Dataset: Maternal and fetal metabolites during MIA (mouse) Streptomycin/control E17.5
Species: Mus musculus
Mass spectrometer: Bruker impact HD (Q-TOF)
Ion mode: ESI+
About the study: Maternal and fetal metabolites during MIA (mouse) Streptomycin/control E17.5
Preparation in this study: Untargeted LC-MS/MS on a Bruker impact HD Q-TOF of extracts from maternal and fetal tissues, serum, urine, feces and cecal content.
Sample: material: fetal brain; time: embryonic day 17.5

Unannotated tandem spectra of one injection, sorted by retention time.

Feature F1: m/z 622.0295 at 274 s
strong (>30%): 622.028
medium (5-30%): 184.058 245.934 283.021 289.943 393.973 507.097 540.007 545.049 619.376

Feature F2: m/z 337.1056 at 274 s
strong (>30%): 337.110
medium (5-30%): 207.097 223.008 257.026 279.235 294.248 309.201 320.152 331.019 331.225

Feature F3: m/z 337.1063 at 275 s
strong (>30%): 337.104
medium (5-30%): 137.063 153.053 228.915 257.243 277.020 285.001 287.160 323.226 323.373

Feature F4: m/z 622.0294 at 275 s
strong (>30%): 622.032
medium (5-30%): 184.075 283.016 341.307 475.998 540.004 619.360
weak (<5%): 232.918 267.939 620.410

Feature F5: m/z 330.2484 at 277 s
strong (>30%): 330.249
medium (5-30%): 95.085 176.040 226.256 241.205 244.307 284.243 285.258 289.154 313.219

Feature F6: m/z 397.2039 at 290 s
strong (>30%): 119.088 135.079 263.124 397.206
medium (5-30%): 107.085 133.065 199.113 207.104 264.132 357.134

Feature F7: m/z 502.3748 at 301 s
strong (>30%): 485.345 502.371
medium (5-30%): 89.060 133.087 165.091 247.208 291.232 359.208 441.322 486.353

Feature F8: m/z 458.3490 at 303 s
strong (>30%): 315.187 441.320 458.344
medium (5-30%): 89.061 140.068 165.092 316.176 393.202 411.209 442.324

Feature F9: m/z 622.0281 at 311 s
strong (>30%): 622.031
medium (5-30%): 185.955 245.941 274.926 341.305 393.976 394.969 540.002
weak (<5%): 461.259 612.680

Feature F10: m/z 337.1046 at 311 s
strong (>30%): 337.107
medium (5-30%): 236.012 236.063 239.047 263.247 269.109 317.140 331.220 335.171 335.239

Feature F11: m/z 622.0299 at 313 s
strong (>30%): 622.026
medium (5-30%): 204.986 329.960 331.958 393.960 477.985 522.949 540.018 544.966 558.018

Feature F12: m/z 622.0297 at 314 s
strong (>30%): 622.031
medium (5-30%): 285.952 309.095 351.971 384.117 413.988 461.256 475.998 540.005 541.021

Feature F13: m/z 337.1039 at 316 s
strong (>30%): 337.102
medium (5-30%): 109.031 165.004 191.020 245.239 252.098 282.209 287.114 302.117 335.206

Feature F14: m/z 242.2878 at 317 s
strong (>30%): 242.287
medium (5-30%): 179.014 182.189 200.200
weak (<5%): 181.105 215.067

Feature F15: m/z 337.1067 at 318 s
strong (>30%): 337.104
medium (5-30%): 102.951 149.129 186.980 189.131 218.866 235.990 264.910 266.173 277.720

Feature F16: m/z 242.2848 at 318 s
strong (>30%): 85.103 184.073 185.930 194.006 197.031 200.203 210.125 212.759 213.001 225.151

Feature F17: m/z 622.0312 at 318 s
strong (>30%): 622.028
medium (5-30%): 241.942 266.931 351.965 393.980 475.991 540.002
weak (<5%): 341.271 460.507 489.264

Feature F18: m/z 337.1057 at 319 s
strong (>30%): 337.110
medium (5-30%): 195.041 201.013 201.160 260.969 293.264 294.035 305.013 313.144 318.117

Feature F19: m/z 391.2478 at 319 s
strong (>30%): 391.246
weak (<5%): 86.061 131.004 133.102 173.043 237.217 246.235 273.081 307.153 389.256

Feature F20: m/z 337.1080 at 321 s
strong (>30%): 337.105
medium (5-30%): 121.062 137.059 166.986 219.182 273.022 296.038 319.301 333.215 335.183

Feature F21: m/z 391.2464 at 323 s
strong (>30%): 391.248
medium (5-30%): 203.027 209.935 247.006 248.968 331.189 341.012 372.187 389.264 389.287

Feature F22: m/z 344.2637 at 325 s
strong (>30%): 283.264 342.342 344.267
medium (5-30%): 240.271 263.120 282.980 284.264 326.304 327.247 342.279

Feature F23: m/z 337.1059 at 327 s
strong (>30%): 337.102
medium (5-30%): 194.137 214.015 215.131 254.781 270.971 298.063 299.126 301.093 303.877

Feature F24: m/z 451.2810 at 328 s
strong (>30%): 169.027 339.287 433.273
medium (5-30%): 112.995 187.044 246.220 340.294 357.003 397.906 434.274

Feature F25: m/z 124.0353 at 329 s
strong (>30%): 84.960 124.034

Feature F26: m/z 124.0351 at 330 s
strong (>30%): 123.056
medium (5-30%): 123.022 124.060 124.091
weak (<5%): 122.997 124.040

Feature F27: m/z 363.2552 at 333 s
strong (>30%): 363.253
medium (5-30%): 76.076 153.041 186.816 219.009 268.111 274.217 322.031 333.177 350.986

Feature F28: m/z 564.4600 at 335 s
strong (>30%): 564.462
medium (5-30%): 128.052 133.089 175.110 270.290 282.924 321.204 402.870 507.974 535.321

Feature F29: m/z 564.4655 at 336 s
strong (>30%): 564.463
medium (5-30%): 88.077 119.089 175.111 196.985 270.284 271.287 350.169 437.267 561.366

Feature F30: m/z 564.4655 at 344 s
strong (>30%): 564.463
medium (5-30%): 184.075 270.280 321.212 322.217
weak (<5%): 265.147 271.283 339.228 430.938 562.330

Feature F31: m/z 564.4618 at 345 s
strong (>30%): 564.464
medium (5-30%): 270.284 271.285 321.207
weak (<5%): 175.112 184.077 322.212 382.258 429.739 562.631

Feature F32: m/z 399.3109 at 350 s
strong (>30%): 399.312
medium (5-30%): 204.186 270.007 313.220 331.228 339.221 351.258 357.232 397.257 397.311

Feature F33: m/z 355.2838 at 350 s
strong (>30%): 203.184 355.282
medium (5-30%): 75.026 144.051 175.156 245.230 263.240 293.143 337.283 353.285

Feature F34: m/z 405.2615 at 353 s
strong (>30%): 405.262
medium (5-30%): 247.905 310.899 331.169 386.773
weak (<5%): 125.000 151.122 201.018 249.180 378.098

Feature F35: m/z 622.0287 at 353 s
strong (>30%): 622.024
medium (5-30%): 104.108 233.003 246.915 285.952 289.948 290.933 353.953 475.990 620.443

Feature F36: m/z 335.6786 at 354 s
strong (>30%): 335.676
medium (5-30%): 80.952 181.088 228.039 231.986 237.047 253.084 267.035 307.023 319.280

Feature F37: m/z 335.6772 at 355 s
strong (>30%): 196.030 335.677
medium (5-30%): 125.100 139.024 157.120 160.018 166.041 195.979 290.219 307.060

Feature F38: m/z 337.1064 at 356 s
strong (>30%): 337.109
medium (5-30%): 76.038 152.026 182.214 183.010 187.024 196.027 209.007 322.681 331.105

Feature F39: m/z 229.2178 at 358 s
strong (>30%): 229.220
medium (5-30%): 75.042 85.101 101.058 103.076 109.098 162.996 204.965 211.057 224.056

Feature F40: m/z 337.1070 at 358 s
strong (>30%): 337.105
medium (5-30%): 137.131 196.021 203.999 227.092 255.031 266.981 313.125 326.101 334.110

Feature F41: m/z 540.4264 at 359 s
strong (>30%): 540.428
medium (5-30%): 270.279
weak (<5%): 127.073 169.084 184.084 271.282 272.284 288.294 297.169 478.325

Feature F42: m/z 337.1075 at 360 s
strong (>30%): 337.107
medium (5-30%): 169.015 196.028 211.005 228.989 277.975 284.020 289.181 294.174 315.273

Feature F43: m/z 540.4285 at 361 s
strong (>30%): 270.281 540.430
medium (5-30%): 140.069 169.087 271.279
weak (<5%): 297.173 424.780 438.290 474.503 507.503

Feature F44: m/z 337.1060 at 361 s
strong (>30%): 337.107
medium (5-30%): 151.070 156.034 187.216 201.086 278.020 293.169 295.129 318.123 335.182

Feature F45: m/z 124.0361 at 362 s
strong (>30%): 123.057
medium (5-30%): 124.058 124.089
weak (<5%): 123.034

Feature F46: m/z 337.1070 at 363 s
strong (>30%): 337.108
medium (5-30%): 93.061 123.054 185.006 196.978 215.059 261.103 272.965 289.121 326.685

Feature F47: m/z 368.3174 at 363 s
strong (>30%): 86.060 368.312
medium (5-30%): 134.990 242.789 253.108 265.027 292.819 309.291 344.177 366.296

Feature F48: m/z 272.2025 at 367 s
strong (>30%): 132.084 146.096 272.206
medium (5-30%): 130.068 148.108 214.157 221.000 253.048 254.186 262.040

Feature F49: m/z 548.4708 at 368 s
strong (>30%): 219.176 270.282 548.470
medium (5-30%): 220.184 271.286 357.243 368.942 399.320 505.016 527.007

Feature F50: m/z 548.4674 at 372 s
strong (>30%): 219.175 270.281 548.468
medium (5-30%): 184.074 203.145 220.174 259.180 271.288 288.293 546.448

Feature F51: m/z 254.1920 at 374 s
strong (>30%): 254.193
medium (5-30%): 149.914 162.133 176.142 177.152
weak (<5%): 116.106 116.947 119.083 132.080 162.101

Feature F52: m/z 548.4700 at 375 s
strong (>30%): 219.175 270.282 548.469
medium (5-30%): 203.144 220.178 271.281
weak (<5%): 104.111 226.251 293.180 545.400

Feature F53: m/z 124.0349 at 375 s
strong (>30%): 80.049 116.001

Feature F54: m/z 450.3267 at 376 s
strong (>30%): 138.023 450.328
medium (5-30%): 140.018 184.072 198.044
weak (<5%): 126.026 139.023 200.049 246.062 329.201

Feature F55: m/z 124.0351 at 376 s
strong (>30%): 80.049 106.034

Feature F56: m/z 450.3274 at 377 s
strong (>30%): 138.023 450.327
medium (5-30%): 120.014 140.018 198.045
weak (<5%): 124.117 139.030 233.071 240.062 374.949

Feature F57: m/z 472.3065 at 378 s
strong (>30%): 472.306
medium (5-30%): 160.003 161.017 251.046 363.174 470.386
weak (<5%): 148.128 311.189 379.779 453.493

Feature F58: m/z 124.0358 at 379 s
strong (>30%): 123.057
medium (5-30%): 123.095 124.040 124.060 124.086
weak (<5%): 123.034

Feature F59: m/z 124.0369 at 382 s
strong (>30%): 80.047 96.046 98.024 113.998

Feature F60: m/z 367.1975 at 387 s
strong (>30%): 367.196
medium (5-30%): 311.295
weak (<5%): 115.963 180.980 215.048 218.066 294.912 312.297 329.249 365.264
